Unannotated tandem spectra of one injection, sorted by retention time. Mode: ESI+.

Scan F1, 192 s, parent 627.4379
{59.061(61) | 167.095(17) | 168.102(17) | 219.178(10) | 301.137(17) | 433.389(20) | 434.382(20) | 434.399(7) | 610.448(56) | 610.492(36) | 627.442(1000)}

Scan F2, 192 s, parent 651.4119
{59.063(167) | 271.024(121) | 293.220(126) | 307.242(105) | 367.285(1000) | 385.253(145) | 399.286(147) | 399.301(762) | 510.427(56) | 577.493(118) | 591.529(658) | 619.457(122)}

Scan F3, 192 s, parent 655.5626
{59.061(55) | 526.189(89) | 581.254(91) | 582.242(393) | 638.311(1000) | 655.566(517)}

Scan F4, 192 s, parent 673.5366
{329.243(1000) | 367.283(206) | 389.262(61) | 613.499(31) | 673.535(926)}

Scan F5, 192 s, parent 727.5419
{309.212(107) | 323.227(31) | 383.249(56) | 443.271(169) | 607.494(45) | 667.519(1000) | 727.543(150)}

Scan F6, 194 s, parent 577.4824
{95.089(19) | 151.144(24) | 265.212(40) | 279.235(33) | 319.253(21) | 391.361(21) | 393.301(23) | 405.377(82) | 419.402(24) | 435.363(20) | 447.347(31) | 449.347(21) | 517.358(36) | 523.461(20) | 541.448(40) | 541.466(61) | 559.478(508) | 577.488(1000)}

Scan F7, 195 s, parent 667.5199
{309.211(128) | 323.227(174) | 365.234(11) | 383.241(42) | 607.499(220) | 625.506(13) | 667.520(1000)}

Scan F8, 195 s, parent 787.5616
{184.075(35) | 309.213(142) | 383.259(114) | 401.255(39) | 443.273(463) | 443.300(131) | 443.324(36) | 443.354(104) | 503.186(77) | 503.222(39) | 635.497(33) | 653.496(88) | 667.512(56) | 667.534(105) | 705.490(23) | 727.531(173) | 727.580(58) | 787.554(1000)}

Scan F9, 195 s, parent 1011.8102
{309.208(82) | 383.246(30) | 667.521(1000) | 727.528(141) | 951.679(34) | 951.744(38) | 1011.805(550)}

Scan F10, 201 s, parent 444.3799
{59.063(242) | 301.148(29) | 310.209(45) | 323.224(66) | 324.230(362) | 363.360(54) | 377.333(33) | 381.381(25) | 384.246(44) | 384.263(28) | 384.292(28) | 409.291(34) | 409.361(66) | 409.385(34) | 427.230(73) | 427.362(61) | 427.398(70) | 444.382(1000)}

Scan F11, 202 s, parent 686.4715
{149.022(248) | 167.033(59) | 205.086(70) | 261.149(38) | 279.160(323) | 391.286(1000) | 408.306(57)}

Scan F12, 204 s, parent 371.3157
{59.064(277) | 88.112(118) | 101.059(151) | 111.045(167) | 129.054(604) | 147.067(237) | 241.177(246) | 259.190(430) | 268.984(110) | 311.039(29) | 354.338(63) | 355.068(31) | 371.310(1000)}

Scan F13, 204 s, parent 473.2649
{59.062(94) | 88.109(8) | 301.135(8) | 411.003(18) | 413.267(210) | 420.393(18) | 473.264(1000)}

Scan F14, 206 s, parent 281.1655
{121.029(42) | 122.030(51) | 123.036(41) | 149.023(626) | 150.027(939) | 151.028(1000) | 205.085(64) | 206.087(76) | 207.091(334) | 281.166(304)}

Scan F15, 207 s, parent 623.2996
{59.063(62) | 327.015(12) | 563.204(15) | 623.306(1000)}

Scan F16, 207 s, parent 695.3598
{59.063(23) | 413.267(6) | 579.550(24) | 580.534(104) | 583.096(17) | 635.317(7) | 635.391(27) | 635.470(36) | 637.335(14) | 695.365(1000)}

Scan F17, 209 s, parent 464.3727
{74.097(335) | 177.088(12) | 223.060(73) | 277.182(45) | 341.018(99) | 429.091(366) | 429.371(83) | 446.371(75) | 446.394(132) | 447.077(57) | 447.106(170) | 447.347(75) | 464.377(1000)}

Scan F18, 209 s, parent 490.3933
{100.111(1000) | 102.129(37)}

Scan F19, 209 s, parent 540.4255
{97.105(62) | 165.086(80) | 191.104(403) | 225.185(62) | 235.095(96) | 251.189(66) | 251.205(132) | 253.107(293) | 271.106(103) | 271.127(34) | 505.422(234) | 505.447(94) | 523.370(48) | 523.404(1000) | 540.420(833)}

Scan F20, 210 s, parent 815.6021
{184.074(186) | 413.237(36) | 413.265(1000) | 425.321(230) | 425.335(40) | 755.394(64) | 755.409(81) | 755.545(32) | 797.397(33) | 797.442(121) | 797.543(127) | 815.593(919)}

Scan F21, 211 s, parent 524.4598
{104.110(278) | 125.000(154) | 133.080(53) | 177.111(61) | 184.075(1000) | 471.414(848) | 480.392(252) | 489.105(152) | 489.415(152) | 489.439(595) | 506.357(698) | 506.377(569) | 507.426(433) | 507.447(285)}

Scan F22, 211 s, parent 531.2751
{111.043(21) | 113.064(10) | 119.085(288) | 133.067(100) | 199.107(11) | 235.154(24) | 243.103(9) | 253.113(9) | 261.113(10) | 263.129(32) | 279.123(13) | 307.111(34) | 397.202(111) | 411.183(60) | 411.276(16) | 529.569(18) | 531.275(1000)}

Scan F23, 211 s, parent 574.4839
{149.022(292) | 205.085(189) | 277.214(145) | 279.160(849) | 279.225(54) | 279.240(29) | 296.186(49) | 317.244(31) | 437.348(28) | 473.360(29) | 475.358(29) | 487.386(29) | 521.446(55) | 539.449(61) | 557.460(484) | 574.479(1000)}

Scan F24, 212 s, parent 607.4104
{59.060(24) | 59.067(91) | 165.082(12) | 589.517(22) | 607.417(1000)}

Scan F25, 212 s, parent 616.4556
{281.246(105) | 281.254(395) | 317.269(587) | 498.163(140) | 515.220(285) | 557.154(540) | 557.178(1000) | 598.435(307) | 599.517(269) | 599.552(231)}

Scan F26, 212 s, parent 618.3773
{59.069(33) | 88.111(266) | 339.245(20) | 340.323(39) | 340.356(76) | 441.314(90) | 558.143(76) | 618.383(1000)}

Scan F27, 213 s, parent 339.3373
{59.066(118) | 60.061(136) | 60.085(357) | 98.970(44) | 158.999(221) | 214.254(578) | 256.139(140) | 256.969(808) | 257.257(1000) | 279.044(549) | 303.297(306)}

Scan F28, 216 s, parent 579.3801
{301.141(1000) | 543.485(59) | 561.484(154) | 579.383(556)}

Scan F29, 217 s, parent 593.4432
{89.063(26) | 133.086(31) | 155.101(45) | 277.224(30) | 279.232(93) | 297.239(47) | 458.788(17) | 492.341(24) | 503.314(30) | 549.188(19) | 575.452(54) | 575.479(46) | 576.352(39) | 576.490(52) | 584.932(147) | 591.503(26) | 591.580(20) | 593.440(1000)}

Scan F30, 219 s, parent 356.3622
{59.062(1000) | 71.090(33) | 88.112(100) | 109.102(47) | 146.039(62) | 150.025(47) | 161.095(151) | 176.124(34) | 177.092(34) | 242.250(40) | 243.125(40) | 249.184(183) | 298.310(317) | 321.242(231) | 338.311(47) | 338.337(47) | 339.318(617) | 339.351(125)}

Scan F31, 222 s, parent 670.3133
{541.158(70) | 597.220(171) | 653.281(1000) | 670.310(239)}

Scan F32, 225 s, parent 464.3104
{74.098(587) | 165.089(122) | 181.024(59) | 391.289(44) | 423.323(381) | 429.084(54) | 429.121(39) | 429.372(85) | 447.288(1000) | 447.381(87) | 464.313(559)}

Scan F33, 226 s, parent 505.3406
{59.062(198) | 89.058(113) | 115.088(88) | 133.086(209) | 149.019(50) | 177.110(112) | 221.135(55) | 337.212(60) | 338.212(76) | 370.737(206) | 385.363(182) | 429.368(94) | 447.386(52) | 470.346(98) | 487.402(82) | 488.277(55) | 496.878(1000) | 503.312(55)}

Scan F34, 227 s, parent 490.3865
{55.057(28) | 100.112(359) | 318.115(68) | 455.320(101) | 490.385(1000)}

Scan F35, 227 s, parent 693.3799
{59.064(13) | 301.141(55) | 301.158(33) | 302.130(22) | 302.146(56) | 303.143(57) | 303.161(22) | 413.258(46) | 413.272(88) | 413.287(26) | 414.267(255) | 415.274(249) | 633.461(21) | 693.388(1000)}

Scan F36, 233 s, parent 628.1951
{207.032(66) | 223.063(237) | 241.074(32) | 267.000(161) | 281.052(169) | 297.082(88) | 341.020(169) | 355.070(878) | 371.102(1000) | 429.091(134) | 445.121(301) | 593.163(80) | 611.165(66) | 628.196(982)}

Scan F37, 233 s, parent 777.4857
{163.115(27) | 179.109(102) | 184.080(22) | 217.159(75) | 219.173(448) | 346.193(97) | 499.386(31) | 524.278(156) | 524.300(71) | 592.250(70) | 630.303(35) | 648.337(429) | 686.382(73) | 704.380(28) | 704.410(129) | 742.440(146) | 759.482(29) | 777.484(1000)}

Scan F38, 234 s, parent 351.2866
{334.313(32) | 351.282(1000)}

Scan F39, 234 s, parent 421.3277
{59.062(43) | 231.019(85) | 256.983(72) | 257.001(179) | 325.008(20) | 326.041(101) | 338.185(62) | 338.967(21) | 361.010(64) | 361.159(42) | 403.369(67) | 421.329(1000)}

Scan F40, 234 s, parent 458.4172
{88.111(1000) | 153.012(50) | 315.181(145) | 397.287(162) | 398.299(244) | 441.322(770) | 441.345(342) | 441.372(171)}

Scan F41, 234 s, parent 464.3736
{74.098(1000) | 195.127(62)}

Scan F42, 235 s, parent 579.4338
{301.141(1000) | 525.462(58) | 561.488(96) | 579.437(186)}

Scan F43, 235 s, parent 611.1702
{173.093(42) | 223.060(48) | 307.105(113) | 355.062(1000) | 363.166(674) | 371.097(805) | 475.289(140)}

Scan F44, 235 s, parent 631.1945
{223.063(79) | 224.066(68) | 355.069(133) | 356.073(240) | 357.071(272) | 358.068(268) | 371.100(93) | 372.103(250) | 373.095(186) | 373.115(78) | 374.102(319) | 432.086(84) | 446.121(66) | 447.121(69) | 448.111(102) | 596.159(65) | 614.172(67) | 631.193(1000)}

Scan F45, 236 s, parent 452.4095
{59.064(51) | 156.138(30) | 265.252(39) | 289.295(41) | 291.232(31) | 299.277(42) | 333.274(33) | 399.372(150) | 417.379(1000) | 435.342(57) | 435.385(654) | 435.414(38)}

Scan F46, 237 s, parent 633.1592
{184.073(51) | 357.069(23) | 360.063(23) | 372.093(12) | 373.104(68) | 374.100(12) | 375.086(29) | 386.820(6) | 571.146(7) | 575.370(22) | 601.493(7) | 616.172(116) | 631.145(23) | 633.152(1000)}

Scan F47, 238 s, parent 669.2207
{59.062(53) | 59.069(8) | 219.172(79) | 413.260(55) | 637.419(41) | 669.218(1000)}

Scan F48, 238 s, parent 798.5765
{149.023(136) | 167.034(55) | 184.073(170) | 279.158(75) | 391.286(889) | 408.313(45) | 780.552(955) | 798.569(1000)}

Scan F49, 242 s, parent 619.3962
{619.163(101) | 619.231(34) | 619.285(56) | 619.317(22) | 619.410(1000) | 619.480(387) | 619.521(22)}

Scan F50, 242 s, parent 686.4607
{149.023(279) | 167.034(61) | 205.085(76) | 279.160(345) | 391.285(1000) | 408.311(37) | 686.456(63)}

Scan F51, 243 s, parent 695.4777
{219.174(597) | 242.112(88) | 460.279(37) | 578.693(33) | 580.538(1000) | 678.448(353) | 678.479(64) | 695.480(786)}

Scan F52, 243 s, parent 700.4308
{264.092(43) | 293.179(16) | 381.226(9) | 482.261(86) | 511.401(21) | 638.150(18) | 659.253(24) | 659.295(52) | 665.489(18) | 665.514(42) | 700.431(1000)}

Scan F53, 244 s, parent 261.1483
{98.974(1000) | 98.984(500) | 114.065(134) | 140.002(446) | 159.993(477) | 160.041(318) | 178.015(168) | 261.146(406)}

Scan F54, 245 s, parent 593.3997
{59.062(216) | 203.026(154) | 481.167(238) | 533.361(83) | 593.395(1000)}

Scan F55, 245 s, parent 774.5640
{184.073(163) | 756.557(1000) | 774.560(450)}

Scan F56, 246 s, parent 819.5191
{184.077(159) | 413.264(48) | 429.242(1000) | 636.462(34) | 759.351(56) | 760.484(102) | 801.566(64) | 801.608(207) | 819.518(400)}

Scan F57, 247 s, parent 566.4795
{88.113(119) | 147.114(34) | 369.352(1000) | 549.411(40)}

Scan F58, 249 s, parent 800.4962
{59.063(30) | 149.022(54) | 184.073(154) | 262.152(43) | 391.286(140) | 392.289(256) | 393.292(146) | 782.568(933) | 800.501(1000)}

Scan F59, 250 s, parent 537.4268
{59.063(111) | 282.050(11) | 337.211(12) | 403.300(9) | 415.036(6) | 477.330(46) | 504.114(15) | 519.475(8) | 537.426(1000)}

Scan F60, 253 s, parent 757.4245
{59.062(18) | 184.072(35) | 197.097(23) | 367.241(45) | 367.256(64) | 413.272(11) | 653.387(14) | 697.360(7) | 697.395(76) | 722.341(7) | 739.518(75) | 757.428(1000)}

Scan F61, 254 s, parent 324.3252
{86.097(20) | 134.097(8) | 149.022(128) | 155.009(17) | 205.084(34) | 279.099(23) | 279.157(105) | 324.328(1000)}

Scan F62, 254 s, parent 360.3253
{69.068(28) | 71.082(28) | 105.033(133) | 142.083(20) | 163.078(374) | 214.950(25) | 268.304(27) | 301.147(158) | 325.306(159) | 342.309(16) | 360.327(1000)}

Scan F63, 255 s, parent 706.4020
{88.112(137) | 184.061(8) | 316.185(36) | 413.248(11) | 646.206(9) | 646.349(18) | 650.434(13) | 671.418(13) | 706.400(1000)}

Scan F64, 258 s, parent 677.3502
{59.063(63) | 101.107(10) | 543.366(7) | 579.528(10) | 579.548(24) | 616.175(14) | 617.187(158) | 617.238(19) | 617.321(8) | 617.399(16) | 617.446(32) | 619.370(8) | 619.407(11) | 632.423(11) | 641.441(8) | 659.437(5) | 675.172(8) | 677.351(1000)}

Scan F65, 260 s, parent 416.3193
{119.091(56) | 129.059(79) | 135.083(311) | 139.079(44) | 147.114(62) | 163.111(36) | 175.017(62) | 191.141(176) | 193.123(91) | 247.198(103) | 249.186(118) | 287.166(166) | 343.224(364) | 399.238(56) | 399.262(37) | 399.334(75) | 399.348(130) | 416.318(1000)}

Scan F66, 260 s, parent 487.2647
{59.062(30) | 83.056(27) | 97.078(88) | 119.084(43) | 171.117(78) | 353.195(322) | 487.262(1000)}

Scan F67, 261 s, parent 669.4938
{59.064(6) | 486.427(110) | 610.421(177) | 667.374(7) | 669.489(1000)}

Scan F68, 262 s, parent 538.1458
{207.033(466) | 223.063(975) | 225.045(35) | 265.016(38) | 281.050(1000) | 297.083(222) | 299.059(368) | 326.968(42) | 397.374(139) | 503.097(70) | 521.120(616) | 538.147(369)}

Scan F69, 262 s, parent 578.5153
{301.138(42) | 321.292(59) | 414.277(35) | 543.474(245) | 543.500(84) | 561.487(1000)}

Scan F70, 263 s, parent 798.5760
{149.022(103) | 167.033(41) | 184.073(124) | 261.147(33) | 279.156(46) | 391.285(607) | 408.319(42) | 615.493(29) | 739.476(62) | 780.555(770) | 798.565(1000)}

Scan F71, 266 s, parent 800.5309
{184.072(138) | 392.289(30) | 782.567(1000)}

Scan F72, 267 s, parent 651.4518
{130.024(93) | 184.072(985) | 185.076(226) | 198.087(882) | 219.176(669) | 220.082(68) | 261.114(93) | 416.252(1000) | 542.453(59) | 634.346(45) | 634.430(366) | 634.501(45)}

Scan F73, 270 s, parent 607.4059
{59.062(59) | 184.073(29) | 279.117(36) | 329.151(11) | 339.349(34) | 410.373(12) | 495.172(163) | 547.337(57) | 551.230(29) | 551.240(72) | 589.429(30) | 607.412(1000)}

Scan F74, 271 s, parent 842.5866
{184.072(81) | 413.265(23) | 414.270(26) | 451.378(29) | 452.375(29) | 672.455(7) | 783.435(5) | 806.564(15) | 824.585(142) | 842.588(1000)}

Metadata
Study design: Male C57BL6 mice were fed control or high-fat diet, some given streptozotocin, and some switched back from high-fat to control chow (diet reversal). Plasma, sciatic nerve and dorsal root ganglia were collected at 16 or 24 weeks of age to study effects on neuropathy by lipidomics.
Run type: pooled QC
Dataset: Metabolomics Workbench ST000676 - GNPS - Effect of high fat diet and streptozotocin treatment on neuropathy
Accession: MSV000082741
